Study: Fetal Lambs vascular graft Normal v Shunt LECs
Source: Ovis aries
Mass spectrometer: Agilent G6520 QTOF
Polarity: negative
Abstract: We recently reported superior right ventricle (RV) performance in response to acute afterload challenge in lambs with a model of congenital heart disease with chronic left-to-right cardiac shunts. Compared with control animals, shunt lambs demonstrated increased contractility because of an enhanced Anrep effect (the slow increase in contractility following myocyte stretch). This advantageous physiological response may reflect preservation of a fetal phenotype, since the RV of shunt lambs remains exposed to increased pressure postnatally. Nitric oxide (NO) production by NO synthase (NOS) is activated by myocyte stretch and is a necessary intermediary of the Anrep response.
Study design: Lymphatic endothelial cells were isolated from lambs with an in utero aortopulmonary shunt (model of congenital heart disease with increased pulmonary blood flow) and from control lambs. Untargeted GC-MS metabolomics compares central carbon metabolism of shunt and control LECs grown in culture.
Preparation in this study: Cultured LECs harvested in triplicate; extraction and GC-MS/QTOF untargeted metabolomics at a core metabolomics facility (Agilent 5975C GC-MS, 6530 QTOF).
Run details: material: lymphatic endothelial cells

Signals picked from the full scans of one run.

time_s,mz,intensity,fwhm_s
973,351.001,7.8e2,16
974,365.006,1.3e3,9
975,410.849,1.2e3,14
975,408.856,1.2e3,47
975,258.915,1.0e3,7
975,267.044,8.8e2,7
976,330.891,1.3e3,9
977,216.914,1.4e3,7
977,134.914,1.2e3,11
977,438.856,1.0e3,54
979,198.954,1.2e3,17
979,287.954,1.2e3,5
979,300.991,8.1e2,15
980,258.918,1.5e3,20
980,270.938,7.9e2,10
982,414.816,1.2e3,47
982,280.238,9.3e2,35
983,194.937,1.3e3,7
983,256.899,1.2e3,48
983,412.820,1.1e3,9
983,209.006,9.1e2,26
983,284.267,8.5e2,72
983,474.839,7.7e2,21
984,232.924,1.4e3,17
984,424.838,1.1e3,99
986,233.047,8.9e2,17
986,174.952,8.7e2,9
986,396.850,8.1e2,12
987,436.857,1.1e3,18
987,305.218,8.2e2,17
987,416.814,8.0e2,7
987,434.861,7.6e2,6
988,473.266,7.6e2,7
990,278.943,8.4e2,23
990,416.808,8.1e2,19
993,116.963,8.7e2,14
994,201.025,1.3e3,154
994,422.839,1.2e3,8
994,407.276,8.8e2,45
995,325.186,8.5e2,18
995,412.826,7.9e2,8
995,1033.991,7.7e2,6
996,353.028,1.0e3,12
996,115.076,1.0e3,121
996,394.840,7.7e2,11
997,143.011,1.1e3,14
999,199.169,1.1e3,59
1000,123.034,1.1e3,20
1001,194.877,1.4e3,18
1001,173.958,1.2e3,12
1001,220.933,7.7e2,9
1003,420.842,8.5e2,6
1004,807.989,1.1e3,145
1004,412.831,1.0e3,8
1004,434.860,9.1e2,9
1005,116.961,9.8e2,15
1007,336.895,9.8e2,11
1007,188.938,8.3e2,32
1008,176.044,9.3e2,18
1008,436.861,9.3e2,16
1008,280.234,7.7e2,37
1009,258.918,1.6e3,20
1009,192.883,1.3e3,58
1009,178.864,1.0e3,13
1011,194.884,1.2e3,12
1012,292.891,9.5e2,14
1012,305.214,8.1e2,12
1013,174.953,1.3e3,9
1013,581.361,9.8e2,9
1013,194.986,8.0e2,17
1014,173.955,1.2e3,11
1015,136.871,1.2e3,97
1015,580.258,8.9e2,33
1015,186.996,8.8e2,8
1015,354.851,8.2e2,31
1015,352.851,8.1e2,10
1016,691.974,1.3e3,402
1017,276.947,9.9e2,75
1017,882.997,8.6e2,102
1018,196.876,9.2e2,19
1020,256.239,9.6e2,7
1021,265.147,1.1e3,31
1021,78.959,1.0e3,15
1021,209.007,7.7e2,19
1022,294.881,9.9e2,20
1023,438.852,9.9e2,45
1024,410.847,1.1e3,6
1024,118.952,8.1e2,14
1026,194.892,1.3e3,9
1026,194.936,1.2e3,35
1026,223.023,7.9e2,17
1026,330.903,7.7e2,14
1027,691.969,9.5e2,9
1027,278.939,9.4e2,7
1028,420.851,8.4e2,14
1028,440.851,8.1e2,21
1028,191.016,7.6e2,8
1029,422.840,1.0e3,33
1029,416.805,8.0e2,13
1030,168.835,1.1e3,90
1030,498.874,8.3e2,55
1032,352.851,9.6e2,23
1032,198.952,7.8e2,18
1033,1031.979,1.5e3,183
1033,780.027,1.4e3,209
1033,412.825,1.3e3,22
1033,474.841,9.6e2,27
1034,192.882,1.4e3,40
1034,434.870,7.6e2,10
1035,291.198,8.0e2,39
1035,300.988,7.8e2,5
1036,396.854,1.2e3,32
1037,232.923,1.5e3,36
1037,474.835,1.1e3,17
1038,1015.985,9.5e2,63
1039,292.891,1.1e3,30
1041,256.236,1.4e3,19
1041,272.885,1.3e3,8
1041,408.858,1.1e3,23
1042,438.851,1.0e3,15
1045,414.815,1.1e3,11
1045,198.955,8.6e2,8
1045,407.283,8.3e2,10
1047,227.202,1.0e3,85
1047,280.236,8.8e2,36
1047,434.872,8.0e2,8
1047,209.006,7.9e2,19
1048,256.898,1.5e3,126
1048,222.022,7.7e2,8
1049,199.043,1.5e3,8
1049,116.962,1.4e3,37
1049,194.879,1.3e3,12
1049,431.115,1.3e3,21
1049,410.847,1.2e3,21
1050,90.019,1.3e3,15
1050,194.934,1.2e3,13
1050,325.186,9.1e2,35
1051,176.930,7.6e2,14
1052,396.211,8.3e2,6
1053,252.904,1.2e3,16
1054,456.965,1.5e3,29
1054,256.234,1.1e3,5
1054,89.043,8.4e2,19
1055,152.045,1.4e3,21
1055,311.169,1.0e3,25
1056,407.277,1.1e3,32
1056,380.988,1.1e3,25
1056,176.989,8.6e2,11
1056,416.100,7.8e2,17
1058,436.858,1.1e3,73
1058,416.812,8.9e2,22
1058,156.945,8.5e2,19
1059,196.877,9.2e2,17
1059,222.026,8.2e2,9
1060,199.170,1.3e3,70
1060,412.827,1.3e3,19
1060,1176.233,9.2e2,192
1062,1176.241,8.5e2,8
1062,305.217,7.7e2,24
1063,414.817,1.0e3,9
1063,216.926,7.6e2,5
1064,581.369,8.3e2,9
1064,426.832,8.3e2,21
1065,336.892,1.3e3,11
1065,1031.980,1.2e3,34
1065,176.045,9.4e2,121
1065,434.294,9.0e2,25
1067,291.200,8.0e2,89
1069,116.070,1.2e3,38
1071,143.108,1.2e3,18
1071,440.851,7.8e2,13
1072,410.851,1.1e3,11
1072,284.267,9.5e2,73
1072,396.218,8.5e2,11
1073,429.242,8.1e2,12
1073,216.924,7.9e2,19
1074,196.879,9.6e2,16
1075,155.946,9.2e2,64
1075,473.269,7.9e2,20
1077,410.844,1.0e3,8
1078,252.903,1.5e3,32
1078,278.944,1.0e3,41
1078,422.843,9.7e2,73
1079,276.946,1.0e3,53
1079,236.006,7.9e2,10
1080,194.937,1.5e3,12
1080,414.819,1.2e3,14
1080,396.216,1.0e3,9
1081,414.825,1.0e3,9
1083,305.214,7.8e2,9
1083,188.936,7.7e2,11
1085,194.935,1.3e3,7
1085,216.920,8.5e2,7
1085,278.942,8.4e2,17
1086,209.008,8.3e2,10
1086,325.181,8.3e2,11
1087,282.251,1.3e3,57
1087,474.839,1.1e3,18
1087,424.839,9.5e2,7
1088,410.846,1.2e3,17
